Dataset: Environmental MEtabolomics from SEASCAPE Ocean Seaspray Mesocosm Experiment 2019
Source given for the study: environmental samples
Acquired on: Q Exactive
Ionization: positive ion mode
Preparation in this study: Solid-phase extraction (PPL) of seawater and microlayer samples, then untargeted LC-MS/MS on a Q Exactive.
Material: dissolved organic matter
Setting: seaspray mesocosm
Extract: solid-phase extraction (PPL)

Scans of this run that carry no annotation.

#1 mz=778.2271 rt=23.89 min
74.0962 131
91.0571 623
114.0726 107
167.0554 233
223.0639 310
225.0427 302
268.9781 277
281.0501 148
285.0096 557
299.0616 999
303.0212 337
342.9958 103
355.0695 469
359.0285 682

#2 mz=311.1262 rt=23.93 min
142.9385 999
160.9490 64
311.1271 179

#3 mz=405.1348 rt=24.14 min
115.9637 921
127.9994 96
130.9994 114
133.9744 999
143.0001 128
145.0155 330
155.0355 92
155.9948 195
156.9905 182
161.0106 123
173.0468 143
211.0995 151
213.9308 195
231.9415 268

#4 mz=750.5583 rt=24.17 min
71.0849 147
85.1003 122
270.2734 54
327.0775 999
328.3654 54
424.3582 53
426.6537 55
453.2181 950
463.3770 50
465.9727 54
561.0185 53
579.3580 371
721.7054 54
736.6625 49

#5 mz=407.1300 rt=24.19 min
115.9634 171
117.9592 795
129.9952 102
133.9740 152
135.9698 999
144.9951 117
147.0107 311
157.9905 170
158.9847 184
163.0056 100
175.0420 143
213.0934 145
215.9254 222
233.9362 267

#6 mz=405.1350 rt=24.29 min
115.9638 967
128.0002 104
133.9745 999
140.0004 102
143.0000 139
145.0156 347
155.9952 226
156.9905 260
161.0105 115
173.0469 142
211.0989 177
213.9312 205
231.9419 280
241.1099 108

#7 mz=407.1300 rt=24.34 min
115.9641 167
117.9593 899
129.9953 134
133.9748 156
135.9699 999
144.9959 139
147.0110 296
157.9909 211
158.9861 246
175.0423 131
213.0938 127
215.9267 179
233.9373 299
243.1057 120

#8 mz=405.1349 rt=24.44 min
115.9638 871
128.0002 99
133.9744 999
142.9998 124
145.0155 348
155.0363 99
155.9952 241
156.9904 225
161.0101 104
173.0467 144
211.0989 143
213.9314 193
231.9415 275
241.1095 107

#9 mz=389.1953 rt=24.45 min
75.9971 676
109.1503 537
113.0912 607
146.1186 543
165.1236 570
173.1214 559
203.8689 669
216.0015 999
216.8989 613
241.2016 543
278.9590 561
361.4276 583
382.6669 554
382.7135 536

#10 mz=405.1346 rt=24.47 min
115.9637 877
128.0000 102
133.9743 999
142.9999 104
145.0154 309
155.0361 108
155.9951 200
156.9903 190
161.0102 97
173.0467 135
211.0984 159
213.9308 170
231.9415 296
241.1087 99

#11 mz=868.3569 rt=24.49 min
152.0620 184
153.0696 303
169.0676 462
177.0730 141
227.0887 170
229.0677 999
247.0783 215
344.9792 349
345.0042 319
346.9547 163
402.9953 144
419.0276 162
421.0064 292
495.0596 152

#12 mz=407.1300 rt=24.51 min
115.9638 162
117.9593 838
129.9952 115
132.9954 105
133.9748 156
135.9699 999
147.0110 256
157.9904 196
158.9855 213
163.0062 128
175.0429 145
213.0935 133
215.9268 215
233.9372 315
